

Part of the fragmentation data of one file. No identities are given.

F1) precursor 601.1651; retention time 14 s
vs (>50%): 99.0098,101.0140,355.0971,375.0657,375.0763,375.1026,376.1057,395.1085,415.1120,435.0626,435.1196
s (15-50%): 335.0798,375.0835,455.1297

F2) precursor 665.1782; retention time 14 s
vs (>50%): 255.2346,419.1088,439.1134,479.1268
s (15-50%): 65.0050,399.1027,420.1072,420.1112,440.1204,459.1221,460.1237,480.1315,499.1324,520.1415

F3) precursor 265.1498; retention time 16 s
vs (>50%): 96.9610
s (15-50%): 96.9445,96.9531,265.1494
m (4-15%): 59.0067,61.0299,61.9770,79.9462,79.9580,84.0210,96.9367,98.9520,98.9598,176.9495

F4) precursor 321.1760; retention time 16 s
vs (>50%): 321.1760
s (15-50%): 119.0374,265.1499
m (4-15%): 111.0212,119.0235,253.1461,255.2347,266.1534,283.2664,288.9997,293.1815,297.1549,309.1761,311.1708

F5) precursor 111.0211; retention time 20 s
vs (>50%): 68.9966
s (15-50%): 68.9855,68.9908
m (4-15%): 65.0106,67.0197,68.0048,68.0148,111.0203
w (<4%): 61.0153,68.0338,69.9122

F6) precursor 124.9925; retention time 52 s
vs (>50%): 96.9605
s (15-50%): 79.9452,79.9581,96.9430,96.9487
m (4-15%): 79.9494,79.9546,81.9545,96.9829,98.9576,124.9921
w (<4%): 80.9585,95.9532,96.9382

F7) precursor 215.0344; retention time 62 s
vs (>50%): 68.0257,83.9245,96.8599,119.0271,119.0373
s (15-50%): 119.0118

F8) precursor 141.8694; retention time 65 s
vs (>50%): 92.9974,125.1246
s (15-50%): 80.9972

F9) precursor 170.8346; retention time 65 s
vs (>50%): 54.0754,76.9692,124.8690,129.0358
s (15-50%): 136.9398

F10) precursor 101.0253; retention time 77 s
vs (>50%): 53.2465,56.3120,92.8554
s (15-50%): 50.7370,94.1808

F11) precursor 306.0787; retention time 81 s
vs (>50%): 119.0373,255.2351,306.0784
s (15-50%): 119.0223,132.8692,134.8668,146.0470,174.0425,256.2381,283.2665
m (4-15%): 102.0572,112.9868,119.0162,232.9276

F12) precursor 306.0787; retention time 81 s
vs (>50%): 128.0367,143.0480
s (15-50%): 58.0304,99.0479,99.0580,102.0572,135.0578,143.0245,143.0375,143.0428,160.0092,167.0464,179.0461
m (4-15%): 128.0251

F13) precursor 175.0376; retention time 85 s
vs (>50%): 78.9598
s (15-50%): 78.9453,78.9525
w (<4%): 80.9618,88.0405

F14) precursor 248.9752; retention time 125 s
vs (>50%): 248.9748
m (4-15%): 80.9670,96.9621,119.0356,180.9246,200.2455,214.9202
w (<4%): 120.0462,182.0561

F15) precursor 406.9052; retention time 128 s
vs (>50%): 274.8958,292.9062
s (15-50%): 276.8928,293.9077,294.8945,294.9035,310.9166
m (4-15%): 274.9066,275.8957,292.8499,292.8599,292.8779,293.8542,334.8607
